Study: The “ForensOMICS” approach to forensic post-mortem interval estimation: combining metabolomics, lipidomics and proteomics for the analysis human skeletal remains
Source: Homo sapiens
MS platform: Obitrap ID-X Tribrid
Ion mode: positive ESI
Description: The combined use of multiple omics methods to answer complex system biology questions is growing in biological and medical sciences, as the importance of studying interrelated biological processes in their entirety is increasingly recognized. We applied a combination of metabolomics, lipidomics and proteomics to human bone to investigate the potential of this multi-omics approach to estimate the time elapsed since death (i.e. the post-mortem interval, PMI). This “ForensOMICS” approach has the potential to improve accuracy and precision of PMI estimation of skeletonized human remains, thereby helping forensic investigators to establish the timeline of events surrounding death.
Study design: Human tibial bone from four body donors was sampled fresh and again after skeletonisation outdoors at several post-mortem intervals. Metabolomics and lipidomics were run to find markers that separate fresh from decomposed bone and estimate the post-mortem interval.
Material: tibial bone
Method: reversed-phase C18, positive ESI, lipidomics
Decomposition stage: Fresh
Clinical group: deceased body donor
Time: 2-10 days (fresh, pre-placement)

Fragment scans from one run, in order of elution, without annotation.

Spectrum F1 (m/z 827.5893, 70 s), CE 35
109.943 [57]
133.086 [83]
138.836 [73]
153.812 [69]
161.096 [68]
308.806 [94]
380.236 [87]
494.773 [99]
553.780 [93]
717.657 [100]

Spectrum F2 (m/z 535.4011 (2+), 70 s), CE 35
133.086 [73]
147.343 [31]
147.353 [77]
147.363 [79]
173.456 [92]
173.466 [100]
471.359 [31]
521.411 [31]
537.339 [57]
590.899 [32]
710.396 [31]
790.396 [36]
864.319 [31]
974.015 [31]

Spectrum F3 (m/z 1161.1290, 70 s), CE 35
126.969 [61]
166.078 [76]
304.741 [75]
316.304 [69]
331.378 [72]
388.856 [76]
484.484 [79]
592.857 [100]
653.003 [86]

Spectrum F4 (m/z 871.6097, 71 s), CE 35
95.048 [42]
104.868 [56]
106.937 [57]
115.906 [61]
125.044 [65]
133.085 [79]
167.855 [80]
179.931 [78]
459.182 [100]
590.256 [94]
635.255 [86]

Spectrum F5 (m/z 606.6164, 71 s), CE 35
87.044 [91]
89.060 [99]
121.847 [60]
124.858 [62]
133.086 [100]
198.784 [79]
260.257 [65]
339.781 [71]
356.895 [67]
357.261 [72]
403.486 [69]
419.718 [59]
541.697 [66]
584.595 [100]

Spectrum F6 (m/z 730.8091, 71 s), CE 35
89.057 [29]
89.060 [100]
103.039 [35]
133.087 [90]
158.975 [25]
177.113 [39]
203.173 [28]
204.168 [29]
306.157 [27]
352.658 [27]
367.893 [28]
495.351 [28]
516.669 [27]
530.358 [31]

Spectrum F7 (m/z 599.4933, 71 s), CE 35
89.060 [97]
91.976 [39]
130.017 [39]
133.086 [100]
229.048 [37]
274.247 [38]
571.405 [37]
599.495 [76]

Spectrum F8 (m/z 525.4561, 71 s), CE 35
76.900 [41]
88.898 [43]
89.060 [100]
133.086 [68]
139.067 [41]
164.921 [46]
183.803 [47]
185.948 [41]
283.175 [51]
323.973 [51]
410.927 [50]

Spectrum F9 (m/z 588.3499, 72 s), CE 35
77.026 [74]
117.993 [73]
147.091 [76]
162.824 [97]
178.033 [84]
232.169 [99]
339.171 [79]
449.147 [100]
526.875 [99]
578.757 [78]

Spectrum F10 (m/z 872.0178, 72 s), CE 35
119.905 [70]
120.087 [63]
128.943 [85]
133.086 [87]
187.947 [87]
188.979 [100]
297.874 [90]
303.355 [97]
313.130 [100]

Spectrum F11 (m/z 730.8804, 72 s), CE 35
89.060 [94]
103.040 [46]
107.048 [43]
131.071 [42]
133.086 [100]
169.058 [44]
177.114 [53]
267.704 [49]
342.822 [45]
551.867 [47]

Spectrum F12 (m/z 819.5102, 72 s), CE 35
89.060 [58]
100.960 [41]
114.139 [52]
114.155 [58]
159.102 [74]
167.924 [83]
169.164 [75]
254.844 [88]
295.709 [70]
304.122 [70]
310.855 [73]
553.251 [100]

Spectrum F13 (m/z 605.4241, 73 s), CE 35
176.040 [9]
176.886 [10]
269.912 [9]
284.177 [9]
393.234 [10]
410.721 [10]
456.348 [10]
560.592 [11]
605.423 [100]

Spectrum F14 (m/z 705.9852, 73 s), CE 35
89.060 [100]
103.857 [37]
120.065 [31]
133.086 [69]
647.481 [35]
651.048 [38]

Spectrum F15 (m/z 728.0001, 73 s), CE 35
85.076 [30]
89.060 [100]
93.051 [31]
115.940 [31]
119.996 [31]
133.087 [51]
147.103 [32]
178.812 [29]
225.854 [32]
254.065 [32]
364.438 [38]
445.921 [30]
490.719 [34]
685.701 [33]

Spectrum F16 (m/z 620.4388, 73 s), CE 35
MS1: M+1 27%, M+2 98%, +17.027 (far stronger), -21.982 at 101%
89.060 [44]
107.929 [12]
133.086 [26]
177.112 [12]
277.216 [21]
285.753 [12]
561.511 [12]
603.411 [34]
620.441 [100]

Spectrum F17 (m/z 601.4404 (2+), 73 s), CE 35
133.086 [44]
147.342 [24]
147.352 [34]
147.362 [52]
147.373 [26]
147.381 [20]
173.458 [100]
173.467 [21]
380.623 [19]
417.262 [18]
567.744 [21]
585.448 [20]
644.467 [19]
683.721 [20]

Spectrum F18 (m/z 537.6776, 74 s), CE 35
77.018 [64]
89.060 [82]
133.086 [100]
159.810 [63]
180.060 [67]
219.183 [62]
237.842 [68]
257.816 [64]
269.201 [61]
433.503 [62]
455.965 [59]
527.373 [65]

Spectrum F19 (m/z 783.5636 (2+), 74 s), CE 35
147.340 [19]
147.351 [22]
147.360 [49]
147.379 [16]
173.463 [100]
265.138 [15]
270.717 [16]
310.506 [20]
313.937 [18]
536.513 [18]
609.748 [20]
786.300 [16]
1405.806 [17]
1522.067 [30]

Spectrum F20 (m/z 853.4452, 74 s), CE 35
101.864 [48]
105.892 [66]
136.904 [60]
149.808 [52]
150.879 [51]
156.126 [63]
166.848 [56]
264.766 [77]
286.683 [67]
680.072 [100]
776.938 [87]

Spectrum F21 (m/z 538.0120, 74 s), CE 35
73.029 [47]
75.035 [47]
80.055 [57]
89.060 [100]
133.086 [82]
372.032 [45]
388.118 [46]
427.444 [44]
502.478 [64]

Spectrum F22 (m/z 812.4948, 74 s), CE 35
94.981 [55]
154.985 [66]
168.006 [64]
444.925 [100]
621.065 [96]
627.557 [79]

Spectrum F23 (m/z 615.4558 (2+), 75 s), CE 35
133.086 [16]
173.461 [100]
215.224 [9]
221.765 [11]
307.798 [9]
366.725 [9]
387.548 [9]
416.551 [10]
424.210 [11]
427.635 [9]
542.942 [10]
585.688 [9]
799.383 [10]
1226.811 [10]

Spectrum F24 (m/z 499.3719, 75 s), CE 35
89.060 [98]
164.920 [100]
184.113 [65]
362.868 [69]
380.001 [61]

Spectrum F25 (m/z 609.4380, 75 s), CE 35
89.059 [95]
133.086 [100]
202.117 [69]
206.841 [63]
254.986 [62]
300.718 [57]

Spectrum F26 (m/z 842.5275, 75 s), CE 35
96.133 [39]
99.043 [40]
105.920 [44]
117.015 [53]
150.065 [70]
210.765 [67]
293.330 [85]
302.840 [75]
574.011 [82]
629.358 [72]
808.194 [100]
827.448 [100]
829.879 [94]

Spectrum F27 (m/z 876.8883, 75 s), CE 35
133.086 [100]
139.945 [21]
168.985 [21]
171.119 [20]
184.015 [27]
247.870 [28]
350.431 [26]
351.837 [27]
442.776 [30]
648.907 [24]
702.323 [27]
802.175 [28]
859.639 [50]
865.985 [31]

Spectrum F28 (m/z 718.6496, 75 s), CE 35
87.044 [41]
89.060 [77]
133.087 [100]
147.193 [31]
212.953 [30]
228.914 [32]
347.870 [34]
487.513 [38]

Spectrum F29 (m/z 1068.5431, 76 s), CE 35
143.900 [59]
197.197 [60]
199.198 [60]
262.007 [71]
304.775 [58]
520.778 [74]
699.448 [100]
841.702 [79]

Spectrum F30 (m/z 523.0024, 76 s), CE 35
89.060 [100]
131.990 [56]
133.086 [59]
138.944 [57]
139.007 [56]
187.881 [54]
210.014 [58]
212.898 [54]
276.737 [63]
311.296 [61]
350.967 [65]
434.946 [67]
476.026 [68]

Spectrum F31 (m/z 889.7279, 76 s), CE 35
133.086 [100]
172.862 [49]
187.067 [54]
198.874 [59]
209.794 [65]
221.995 [50]
295.684 [56]
310.106 [64]
346.962 [55]
398.946 [60]
513.370 [63]
554.680 [63]
719.450 [64]
885.220 [62]

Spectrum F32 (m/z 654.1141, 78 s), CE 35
173.459 [100]
177.112 [46]
179.302 [15]
199.125 [23]
216.029 [14]
221.138 [27]
229.375 [15]
301.201 [18]
309.190 [29]
327.201 [17]
469.655 [15]
488.742 [21]
526.615 [15]
650.507 [18]

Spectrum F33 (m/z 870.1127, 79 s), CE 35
173.456 [100]
173.466 [97]
177.112 [35]
283.432 [15]
310.469 [19]
476.049 [17]
491.626 [17]
537.490 [17]
622.374 [16]
642.265 [16]
731.925 [16]
739.313 [19]
811.338 [16]
867.395 [32]

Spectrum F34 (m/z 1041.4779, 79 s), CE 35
133.086 [100]
199.125 [48]
223.959 [32]
288.199 [35]
407.954 [38]
439.293 [38]
490.873 [39]
539.094 [35]
563.355 [39]
686.996 [44]
939.432 [37]

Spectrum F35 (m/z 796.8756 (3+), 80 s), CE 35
173.455 [70]
173.465 [100]
177.112 [40]
201.504 [25]
227.200 [64]
280.813 [30]
344.120 [27]
358.030 [23]
390.262 [23]
474.484 [24]
521.298 [24]
603.884 [24]
656.399 [26]
1860.703 [31]

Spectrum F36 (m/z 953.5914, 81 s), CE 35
118.871 [19]
133.086 [100]
142.839 [20]
150.067 [20]
177.112 [23]
207.984 [21]
221.138 [29]
279.225 [26]
382.318 [28]
391.740 [33]
600.038 [25]
683.587 [29]
713.610 [29]
885.725 [28]

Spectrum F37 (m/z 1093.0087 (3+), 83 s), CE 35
158.331 [6]
173.453 [25]
173.464 [100]
177.112 [6]
193.810 [6]
196.149 [6]
206.740 [5]
232.267 [7]
364.387 [7]
720.316 [7]
766.138 [7]
869.681 [8]
1090.541 [6]
1229.147 [8]

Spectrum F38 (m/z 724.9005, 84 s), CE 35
87.045 [43]
89.060 [100]
92.084 [11]
117.092 [10]
124.081 [13]
133.087 [76]
177.114 [44]
221.140 [14]
233.920 [11]
241.095 [10]
342.128 [11]
359.412 [11]
428.655 [10]
676.002 [14]

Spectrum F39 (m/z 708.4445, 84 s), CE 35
89.060 [100]
129.951 [21]
133.087 [93]
138.905 [29]
177.113 [32]
227.203 [38]
277.218 [27]
347.219 [24]
359.881 [24]
368.825 [26]
495.271 [34]
607.395 [28]
663.459 [72]

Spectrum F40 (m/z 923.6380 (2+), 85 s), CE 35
148.167 [5]
173.460 [100]
177.112 [8]
207.638 [7]
211.503 [5]
212.398 [6]
237.058 [5]
241.753 [5]
282.146 [6]
286.523 [6]
556.758 [7]
568.602 [6]
910.452 [8]
1248.618 [7]

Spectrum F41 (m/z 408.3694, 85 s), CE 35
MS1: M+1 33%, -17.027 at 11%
66.265 [10]
67.267 [10]
76.640 [10]
97.266 [10]
109.085 [11]
118.787 [10]
173.455 [31]
173.464 [100]
178.758 [13]
195.123 [22]
195.587 [10]
212.216 [9]
231.499 [10]

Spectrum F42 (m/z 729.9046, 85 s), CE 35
87.045 [33]
89.060 [100]
105.957 [29]
106.934 [33]
133.087 [85]
163.951 [28]
177.113 [31]
431.756 [32]
513.182 [29]

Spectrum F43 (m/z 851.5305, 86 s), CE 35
89.060 [6]
90.717 [2]
94.764 [2]
99.321 [2]
106.567 [3]
117.337 [4]
121.732 [4]
123.672 [3]
133.086 [4]
166.210 [4]
173.461 [100]
178.363 [5]
188.291 [4]
213.674 [5]

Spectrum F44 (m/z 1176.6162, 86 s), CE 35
112.847 [51]
143.103 [61]
203.120 [81]
207.895 [96]
913.059 [95]
1132.610 [100]

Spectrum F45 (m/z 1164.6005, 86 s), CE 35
112.059 [50]
112.145 [52]
127.050 [64]
138.942 [75]
149.895 [71]
181.848 [85]
210.090 [83]
263.199 [95]
275.042 [88]
542.652 [98]
568.850 [94]
740.938 [92]
823.597 [92]
1124.716 [100]

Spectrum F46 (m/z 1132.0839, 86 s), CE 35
110.079 [32]
110.965 [32]
157.880 [42]
217.887 [58]
236.236 [50]
310.329 [68]
347.313 [57]
492.843 [65]
826.116 [62]
1126.572 [100]

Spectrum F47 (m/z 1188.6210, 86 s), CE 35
127.086 [63]
171.077 [100]
195.807 [50]
748.563 [62]
1050.072 [82]
1089.012 [70]

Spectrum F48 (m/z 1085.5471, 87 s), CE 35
104.908 [43]
124.102 [56]
125.969 [52]
128.125 [59]
155.950 [71]
193.994 [79]
224.142 [80]
325.261 [89]
475.867 [97]
832.384 [86]
847.728 [100]
861.894 [98]
941.076 [88]

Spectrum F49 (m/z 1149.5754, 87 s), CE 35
176.224 [67]
197.110 [66]
217.085 [71]
226.116 [66]
269.834 [81]
456.467 [74]
462.683 [80]
538.121 [82]
551.031 [96]
588.875 [89]
618.383 [78]
893.270 [100]

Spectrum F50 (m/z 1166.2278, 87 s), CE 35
142.013 [62]
145.983 [61]
148.856 [62]
161.879 [61]
171.076 [100]
267.141 [61]
342.069 [72]
484.079 [77]
694.430 [97]
1140.511 [86]

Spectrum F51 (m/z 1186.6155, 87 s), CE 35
153.125 [55]
197.764 [75]
202.234 [61]
216.055 [67]
262.749 [75]
297.982 [72]
304.905 [83]
379.125 [85]
504.076 [71]
609.683 [87]
657.212 [94]
665.880 [80]
1159.258 [100]
1186.599 [80]

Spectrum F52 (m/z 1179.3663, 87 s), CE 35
143.081 [71]
174.108 [74]
293.829 [79]
501.177 [81]
526.018 [82]
649.171 [80]
678.331 [96]
810.522 [85]
831.236 [84]
1170.188 [100]

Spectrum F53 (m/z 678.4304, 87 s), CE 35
87.044 [61]
89.060 [100]
103.963 [51]
198.953 [57]
257.199 [58]
299.028 [66]
316.366 [67]
502.471 [69]
512.918 [68]

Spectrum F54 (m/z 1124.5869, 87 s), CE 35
133.086 [100]
133.121 [45]
136.136 [39]
148.986 [46]
155.082 [48]
171.076 [94]
211.146 [55]
315.336 [59]
341.343 [81]

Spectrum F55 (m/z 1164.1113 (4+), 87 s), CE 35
163.448 [4]
171.608 [4]
173.430 [4]
173.461 [100]
182.714 [4]
196.475 [5]
648.932 [6]
732.191 [6]
980.473 [7]
1149.051 [7]
1320.347 [8]
1809.680 [7]
1921.229 [8]
1921.531 [8]

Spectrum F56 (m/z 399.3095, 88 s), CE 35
69.025 [3]
191.828 [4]
207.205 [4]
296.298 [4]
344.083 [3]
399.309 [100]

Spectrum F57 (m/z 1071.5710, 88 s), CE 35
119.088 [41]
119.100 [48]
119.895 [38]
120.080 [43]
155.081 [83]
160.897 [52]
171.076 [69]
302.961 [66]
600.696 [70]
623.067 [63]
795.822 [71]
817.302 [69]
1071.565 [100]

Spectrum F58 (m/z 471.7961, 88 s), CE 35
71.950 [87]
77.006 [75]
89.060 [100]
161.191 [78]
168.988 [84]
175.181 [76]
370.209 [87]
397.724 [86]
415.041 [88]

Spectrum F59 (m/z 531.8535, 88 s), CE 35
89.060 [76]
171.993 [56]
267.256 [46]
277.215 [73]
403.232 [100]
515.358 [91]

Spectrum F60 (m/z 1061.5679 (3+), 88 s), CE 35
171.077 [11]
173.455 [68]
173.465 [100]
326.171 [10]
426.246 [61]
427.250 [14]
469.154 [9]
906.488 [10]
1061.563 [32]
1169.377 [12]
1219.656 [13]
1220.152 [21]
1220.653 [20]
1546.672 [12]

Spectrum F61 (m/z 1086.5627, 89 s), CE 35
119.895 [35]
127.087 [51]
129.102 [47]
155.082 [77]
165.869 [52]
171.077 [67]
193.156 [57]
198.142 [52]
268.130 [76]
426.245 [100]
466.746 [58]
541.810 [63]

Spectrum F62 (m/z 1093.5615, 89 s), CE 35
152.128 [45]
160.852 [53]
171.076 [58]
411.779 [60]
538.954 [65]
775.352 [57]
846.115 [55]
877.494 [52]
997.148 [62]
1089.579 [89]
1093.558 [100]

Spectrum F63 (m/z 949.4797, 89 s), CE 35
133.086 [77]
152.087 [55]
173.111 [69]
196.053 [58]
198.123 [66]
217.804 [71]
217.963 [61]
299.260 [72]
428.061 [67]
458.384 [63]
642.640 [86]
666.212 [78]
949.476 [100]

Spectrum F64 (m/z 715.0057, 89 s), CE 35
89.060 [100]
94.925 [46]
133.086 [99]
177.113 [77]
196.116 [46]
221.203 [47]
256.124 [50]
604.573 [62]
652.899 [54]

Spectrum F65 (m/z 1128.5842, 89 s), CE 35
125.970 [44]
127.086 [39]
137.167 [40]
143.082 [59]
152.905 [44]
155.081 [52]
163.136 [46]
171.076 [100]
215.841 [50]
372.214 [54]
418.482 [58]
533.845 [56]
856.397 [68]
1080.342 [73]

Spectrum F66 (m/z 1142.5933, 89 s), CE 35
108.034 [20]
127.086 [32]
151.957 [21]
170.042 [22]
171.077 [53]
174.025 [23]
270.828 [27]
304.861 [26]
353.220 [29]
583.651 [33]
604.912 [27]
900.380 [30]
923.275 [29]
1142.578 [100]

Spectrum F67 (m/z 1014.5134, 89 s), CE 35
129.102 [44]
209.092 [43]
210.829 [33]
322.393 [37]
354.965 [39]
1005.956 [60]
1014.516 [100]

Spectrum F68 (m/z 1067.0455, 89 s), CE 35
114.877 [36]
137.123 [39]
143.081 [45]
171.076 [83]
268.294 [49]
323.765 [60]
400.896 [53]
431.886 [59]
432.328 [54]
532.256 [62]
973.014 [76]
1037.714 [60]
1067.040 [100]

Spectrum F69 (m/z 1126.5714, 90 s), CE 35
120.080 [54]
122.881 [65]
130.937 [55]
171.076 [100]
240.136 [88]
330.698 [80]
541.318 [86]
560.986 [90]
893.389 [84]

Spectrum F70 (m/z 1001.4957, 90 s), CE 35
143.081 [84]
149.884 [51]
171.076 [100]
258.069 [60]
282.807 [75]
412.128 [81]
763.223 [73]
813.901 [68]

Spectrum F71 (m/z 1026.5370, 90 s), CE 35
121.891 [30]
125.071 [27]
127.087 [43]
129.102 [69]
133.085 [34]
134.112 [31]
144.861 [28]
155.081 [36]
158.157 [41]
171.076 [100]
192.989 [36]
203.082 [38]
275.049 [42]
426.246 [81]

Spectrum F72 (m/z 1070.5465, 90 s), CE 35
171.076 [30]
215.268 [22]
226.118 [24]
507.849 [24]
544.471 [23]
576.362 [28]
709.120 [22]
724.694 [24]
800.734 [21]
824.058 [26]
961.407 [21]
988.407 [26]
1030.924 [27]
1070.544 [100]

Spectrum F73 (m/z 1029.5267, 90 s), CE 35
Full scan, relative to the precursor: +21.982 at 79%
112.889 [17]
123.070 [24]
152.995 [24]
165.152 [24]
171.076 [48]
171.168 [25]
237.184 [30]
255.014 [26]
276.804 [26]
511.346 [32]
575.637 [32]
602.374 [34]
751.323 [39]
1029.526 [100]

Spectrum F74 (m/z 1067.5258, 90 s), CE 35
138.972 [18]
155.082 [24]
171.076 [37]
213.049 [16]
270.146 [22]
282.783 [17]
336.099 [19]
384.768 [20]
504.914 [21]
618.689 [19]
1055.883 [32]
1067.538 [100]

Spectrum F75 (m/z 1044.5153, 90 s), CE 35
104.127 [39]
109.925 [30]
113.933 [36]
115.087 [39]
155.081 [66]
167.118 [44]
171.077 [100]
178.174 [45]
181.988 [41]
207.100 [50]
221.808 [47]
311.171 [58]
504.681 [60]
517.176 [59]

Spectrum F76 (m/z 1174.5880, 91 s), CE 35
154.839 [21]
169.984 [26]
171.077 [35]
183.077 [22]
183.149 [23]
311.681 [25]
475.968 [27]
505.812 [24]
520.711 [24]
528.816 [25]
621.425 [23]
673.275 [25]
1001.760 [26]
1174.603 [100]

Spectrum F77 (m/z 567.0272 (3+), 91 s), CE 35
155.099 [13]
173.458 [100]
177.112 [60]
199.125 [14]
201.738 [11]
221.138 [51]
244.112 [11]
265.164 [13]
369.016 [12]
402.265 [12]
415.525 [11]
591.354 [12]
679.070 [13]
1055.098 [13]

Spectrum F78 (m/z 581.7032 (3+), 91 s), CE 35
155.099 [22]
173.456 [65]
173.465 [100]
177.112 [80]
199.126 [23]
221.138 [49]
223.479 [15]
339.729 [14]
448.884 [15]
623.443 [17]
800.778 [16]
1051.292 [19]
1308.887 [18]
1556.341 [17]

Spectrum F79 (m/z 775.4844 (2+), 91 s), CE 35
131.070 [10]
133.086 [100]
173.455 [45]
173.465 [71]
177.112 [43]
200.632 [9]
205.851 [10]
221.138 [32]
229.909 [11]
327.500 [11]
404.165 [12]
437.892 [11]
920.653 [13]
1269.770 [15]

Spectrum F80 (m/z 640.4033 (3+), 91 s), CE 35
173.454 [32]
173.464 [100]
177.112 [33]
199.125 [10]
202.978 [9]
221.138 [28]
283.174 [10]
392.360 [8]
434.803 [9]
623.511 [15]
634.774 [10]
814.776 [8]
893.446 [8]
1921.431 [11]

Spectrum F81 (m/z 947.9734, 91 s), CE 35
106.924 [11]
112.086 [11]
120.081 [19]
127.086 [16]
129.102 [18]
155.081 [28]
169.134 [18]
171.076 [34]
403.220 [18]
513.581 [18]
947.968 [100]

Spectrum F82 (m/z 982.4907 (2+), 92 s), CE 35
155.081 [7]
171.077 [8]
173.462 [100]
206.677 [6]
242.150 [6]
649.092 [6]
852.142 [7]
862.818 [6]
966.475 [6]
982.505 [86]
1274.624 [7]
1297.696 [11]
1361.696 [13]
1362.687 [8]

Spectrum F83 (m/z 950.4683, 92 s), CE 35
127.086 [94]
129.102 [66]
143.082 [69]
155.082 [66]
171.076 [100]
224.783 [58]
226.119 [59]
234.236 [62]
412.364 [63]
518.041 [60]
554.424 [59]
603.788 [63]
632.794 [64]
917.979 [90]

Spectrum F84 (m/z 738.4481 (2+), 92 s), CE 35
133.086 [100]
137.060 [17]
169.097 [12]
173.455 [39]
173.464 [96]
177.112 [46]
239.150 [17]
243.123 [14]
271.995 [12]
283.176 [31]
371.228 [23]
375.201 [17]
415.252 [17]
475.619 [12]

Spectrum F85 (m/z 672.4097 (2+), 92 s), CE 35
133.086 [100]
173.458 [39]
173.467 [14]
177.112 [27]
221.138 [11]
241.216 [23]
283.176 [12]
327.202 [15]
371.229 [12]
375.202 [11]
419.228 [11]
459.281 [31]
655.384 [11]
655.461 [17]

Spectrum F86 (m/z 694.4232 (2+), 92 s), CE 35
133.086 [100]
173.459 [66]
177.112 [34]
195.123 [14]
239.149 [16]
283.175 [21]
287.150 [9]
331.174 [10]
371.229 [15]
375.202 [11]
415.254 [12]
419.227 [11]
459.281 [15]
677.394 [10]

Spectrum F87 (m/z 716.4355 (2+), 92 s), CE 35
131.070 [8]
133.086 [100]
173.455 [26]
173.464 [58]
177.112 [33]
239.149 [15]
241.216 [18]
283.175 [20]
327.202 [18]
331.176 [10]
371.229 [11]
415.254 [9]
459.282 [17]
503.308 [15]

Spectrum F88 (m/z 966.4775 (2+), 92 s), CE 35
171.076 [17]
173.456 [23]
173.465 [27]
205.072 [7]
223.005 [7]
240.133 [9]
327.226 [8]
369.175 [8]
590.909 [13]
599.795 [8]
629.998 [9]
660.736 [8]
788.381 [10]
966.491 [100]

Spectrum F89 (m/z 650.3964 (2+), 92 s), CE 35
133.086 [100]
137.060 [10]
155.070 [11]
173.461 [60]
177.112 [37]
195.123 [17]
239.149 [18]
283.175 [22]
327.201 [12]
331.175 [19]
371.229 [15]
375.203 [12]
415.255 [12]
633.369 [14]

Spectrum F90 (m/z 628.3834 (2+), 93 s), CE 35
133.086 [100]
173.455 [10]
173.464 [35]
177.112 [35]
195.123 [10]
239.149 [14]
241.216 [18]
283.175 [14]
287.149 [10]
327.201 [16]
331.176 [9]
371.228 [10]
415.254 [43]
611.437 [10]

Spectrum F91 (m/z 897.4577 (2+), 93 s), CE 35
155.082 [11]
169.134 [11]
171.077 [13]
173.457 [99]
173.467 [40]
242.150 [13]
300.829 [9]
303.123 [9]
357.156 [9]
466.916 [9]
897.456 [100]
925.528 [9]
939.635 [11]
1535.715 [9]
